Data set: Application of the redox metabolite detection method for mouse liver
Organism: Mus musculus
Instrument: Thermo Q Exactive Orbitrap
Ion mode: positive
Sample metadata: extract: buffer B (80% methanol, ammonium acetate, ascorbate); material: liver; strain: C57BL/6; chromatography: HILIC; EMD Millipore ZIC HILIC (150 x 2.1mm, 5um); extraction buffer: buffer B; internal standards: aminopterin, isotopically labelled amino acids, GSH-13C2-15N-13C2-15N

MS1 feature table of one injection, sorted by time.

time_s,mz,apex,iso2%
1013,124.076,1.8e4,-
1013,153.066,1.7e4,-
1014,417.238,1.9e4,-
1014,174.113,1.7e4,-
1016,235.154,2.6e4,-
1016,173.154,2.2e4,-
1016,394.352,2.2e4,-
1016,157.029,2.0e4,-
1016,126.066,1.9e4,-
1016,182.024,1.8e4,-
1016,294.206,1.7e4,-
1017,139.018,1.6e5,-
1017,400.883,2.2e4,-
1017,164.128,2.1e4,-
1017,99.055,1.7e4,-
1019,685.202,2.3e4,-
1019,191.128,2.2e4,-
1019,150.091,2.1e4,-
1020,120.102,4.5e4,-
1020,300.897,2.1e4,-
1020,453.902,1.9e4,-
1020,137.046,1.8e4,-
1022,444.331,2.1e4,-
1022,124.112,1.9e4,-
1023,100.024,2.6e4,-
1023,342.139,2.2e4,-
1025,257.967,5.4e4,-
1025,125.038,2.1e4,-
1026,164.136,2.2e4,-
1026,219.971,1.9e4,-
1026,465.377,1.8e4,-
1028,175.119,1.9e4,-
1031,88.112,2.3e4,-
1031,127.087,1.9e4,-
1032,96.957,8.3e4,-
1032,418.893,2.5e4,-
1032,217.107,2.1e4,-
1032,156.991,1.9e4,-
1032,79.021,1.9e4,-
1034,153.127,2.4e4,-
1034,200.201,2.2e4,-
1035,163.079,2.2e4,-
1037,127.075,3.3e4,-
1037,375.925,2.9e4,-
1037,166.086,2.2e4,-
1037,221.074,2.0e4,-
1037,309.227,1.9e4,-
1037,460.269,1.9e4,-
1038,139.018,1.3e5,-
1038,221.017,3.7e4,-
1038,400.856,2.4e4,-
1038,517.429,2.4e4,-
1038,140.107,2.2e4,-
1038,159.065,2.1e4,-
1040,612.181,1.9e4,-
1041,274.944,9.3e4,-
1041,174.001,6.3e4,-
1041,311.945,4.1e4,-
1043,109.101,2.9e4,-
1043,115.075,2.2e4,-
1043,412.850,2.0e4,-
1043,312.228,1.9e4,-
1043,152.071,1.8e4,-
1045,223.096,2.0e4,-
1045,124.041,1.9e4,-
1045,297.925,1.8e4,-
1045,300.201,1.8e4,-
1045,417.238,1.8e4,-
1046,274.994,8.3e4,-
1046,215.974,3.5e4,-
1046,227.200,1.9e4,-
1048,155.990,2.4e4,-
1048,226.097,2.3e4,-
1049,215.164,2.4e4,-
1049,214.939,1.7e4,-
1051,685.202,2.4e4,-
1052,251.978,2.6e4,-
1052,90.055,2.0e4,-
1052,708.487,2.0e4,-
1052,405.300,1.7e4,-
1052,173.117,1.7e4,-
1054,139.018,1.2e5,-
1055,570.457,2.0e4,-
1055,170.154,1.8e4,-
1055,196.126,1.7e4,-
1057,468.389,2.8e4,-
1057,239.128,2.6e4,-
1057,277.180,2.5e4,-
1057,212.164,2.4e4,-
1057,201.160,2.1e4,-
1057,256.175,1.9e4,-
1057,118.065,1.7e4,-
1057,200.201,1.7e4,-
1058,424.363,2.0e4,-
1058,125.038,1.9e4,-
1058,453.902,1.8e4,-
1060,233.967,7.3e4,-
1060,159.138,2.6e4,-
1061,300.202,2.2e4,-
1063,526.431,2.7e4,-
1063,183.138,2.3e4,-
1063,294.206,1.9e4,-
1063,279.180,1.8e4,-
1064,157.086,2.2e4,-
1064,278.269,2.0e4,-
1066,300.923,3.3e4,-
1066,195.974,2.3e4,-
1066,112.112,2.2e4,-
1066,182.024,2.2e4,-
1066,153.066,2.1e4,-
1066,297.925,1.7e4,-
1067,139.050,7.0e4,-
1067,280.983,4.3e4,-
1067,186.185,3.1e4,-
1067,759.219,2.9e4,-
1067,168.138,2.8e4,-
1067,225.196,2.7e4,-
1067,222.965,2.4e4,-
1067,488.300,2.3e4,-
1067,125.038,2.2e4,-
1067,179.128,2.1e4,-
1067,219.971,1.9e4,-
1067,182.009,1.8e4,-
1069,234.149,2.8e4,-
1069,522.281,2.3e4,-
1069,210.113,1.9e4,-
1069,138.066,1.8e4,-
1069,184.133,1.8e4,-
1070,340.267,5.9e4,-
1070,400.883,3.1e4,-
1070,220.177,2.4e4,-
1070,412.850,2.3e4,-
1070,254.175,2.3e4,-
1070,449.366,2.2e4,-
1070,312.228,2.0e4,-
1070,480.233,2.0e4,-
1070,417.238,1.9e4,-
1070,166.098,1.9e4,-
1070,380.241,1.9e4,-
1072,181.939,3.4e4,-
1072,177.112,2.1e4,-
1073,151.075,2.4e4,-
1075,297.960,1.0e5,-
1075,256.983,4.1e4,-
1075,100.039,2.9e4,-
1075,197.154,2.7e4,-
1075,137.071,2.3e4,-
1075,415.211,2.2e4,-
1075,164.107,2.0e4,-
1076,332.162,1.9e4,-
1078,187.133,2.5e4,-
1078,180.102,2.4e4,-
1078,194.154,2.1e4,-
1078,195.983,2.0e4,-
1079,375.937,5.6e4,-
1079,117.139,2.8e4,-
1079,250.994,2.6e4,-
1079,124.076,2.4e4,-
1079,250.086,2.3e4,-
1081,139.018,1.3e5,-
1081,346.982,2.8e4,-
1081,211.952,2.0e4,-
1081,125.060,1.7e4,-
1082,139.050,6.5e4,-
1082,164.136,2.0e4,-
1082,87.044,1.8e4,-
1084,244.191,2.8e4,-
1084,126.091,2.2e4,-
1084,145.050,2.2e4,-
1085,118.065,2.1e4,-
1085,127.087,2.1e4,-
1085,476.394,1.8e4,-
1085,124.112,1.8e4,-
1087,198.001,1.5e5,-
1087,273.960,8.8e4,-
1087,159.100,1.9e4,-
1087,394.352,1.8e4,-
1088,221.074,1.9e4,-
1090,163.079,2.3e4,-
1090,280.162,2.2e4,-
1090,138.066,1.9e4,-
1090,272.258,1.7e4,-
1090,380.337,1.7e4,-
1091,156.991,1.8e4,-
1091,157.029,1.7e4,-
1091,212.986,1.7e4,-
1093,298.922,1.8e4,-
1093,220.920,1.7e4,-
1094,351.937,8.1e4,-
1094,74.099,3.7e4,-
1094,115.075,2.5e4,-
1094,153.066,2.0e4,-
1094,195.138,1.8e4,-
1097,90.055,1.9e4,-
1097,195.974,1.8e4,-
1097,112.076,1.8e4,-
1099,179.990,2.6e4,-
1099,415.211,2.1e4,-
1099,152.107,1.8e4,-
1100,374.903,1.4e5,-
